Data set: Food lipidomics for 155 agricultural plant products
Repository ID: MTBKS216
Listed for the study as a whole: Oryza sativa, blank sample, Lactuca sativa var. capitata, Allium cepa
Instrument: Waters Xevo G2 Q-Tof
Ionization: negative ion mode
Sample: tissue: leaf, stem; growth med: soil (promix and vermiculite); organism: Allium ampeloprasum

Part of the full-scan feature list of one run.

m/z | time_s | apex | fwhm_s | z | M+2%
693.451 | 693 | 3.7e2 | 2 | - | -
219.848 | 693 | 3.9e2 | 6 | - | -
694.448 | 693 | 2.9e2 | 2 | - | -
159.978 | 694 | 3.9e2 | 2 | - | -
106.040 | 694 | 3.4e2 | 1 | - | -
150.066 | 694 | 2.7e2 | 2 | - | -
263.896 | 694 | 3.8e2 | 2 | - | -
195.813 | 694 | 3.3e2 | 6 | - | -
322.716 | 694 | 3.8e2 | 6 | - | -
157.931 | 694 | 3.5e2 | 2 | - | -
937.536 | 694 | 3.1e2 | 6 | - | -
187.944 | 694 | 2.6e2 | 2 | - | -
182.839 | 695 | 4.4e2 | 1 | - | -
101.935 | 695 | 2.2e2 | 2 | - | -
672.466 | 696 | 6.6e2 | 4 | - | -
219.853 | 696 | 2.0e2 | 1 | - | -
697.482 | 696 | 3.1e2 | 6 | - | -
137.009 | 696 | 2.3e2 | 2 | - | -
221.844 | 696 | 5.9e2 | 2 | - | -
130.037 | 696 | 3.9e2 | 2 | - | -
255.821 | 696 | 3.0e2 | 1 | - | -
142.881 | 696 | 2.4e2 | 4 | - | -
952.504 | 697 | 1.9e2 | 1 | - | -
134.035 | 697 | 3.5e2 | 4 | - | -
219.846 | 698 | 4.9e2 | 2 | - | -
257.816 | 698 | 2.3e2 | 2 | - | -
951.514 | 698 | 3.3e2 | 3 | 1 | -
187.940 | 698 | 3.2e2 | 2 | - | -
670.453 | 698 | 3.1e2 | 4 | - | -
125.033 | 698 | 2.2e2 | 2 | - | -
734.451 | 698 | 2.2e2 | 3 | - | -
187.945 | 698 | 2.7e2 | 3 | - | -
123.057 | 698 | 2.1e2 | 3 | - | -
195.809 | 699 | 5.5e2 | 2 | - | -
197.804 | 699 | 4.8e2 | 4 | - | -
696.485 | 699 | 2.2e2 | 2 | - | -
322.712 | 699 | 5.2e2 | 6 | - | -
261.894 | 700 | 5.4e2 | 2 | - | -
124.052 | 700 | 2.6e2 | 3 | - | -
123.054 | 700 | 2.2e2 | 2 | - | -
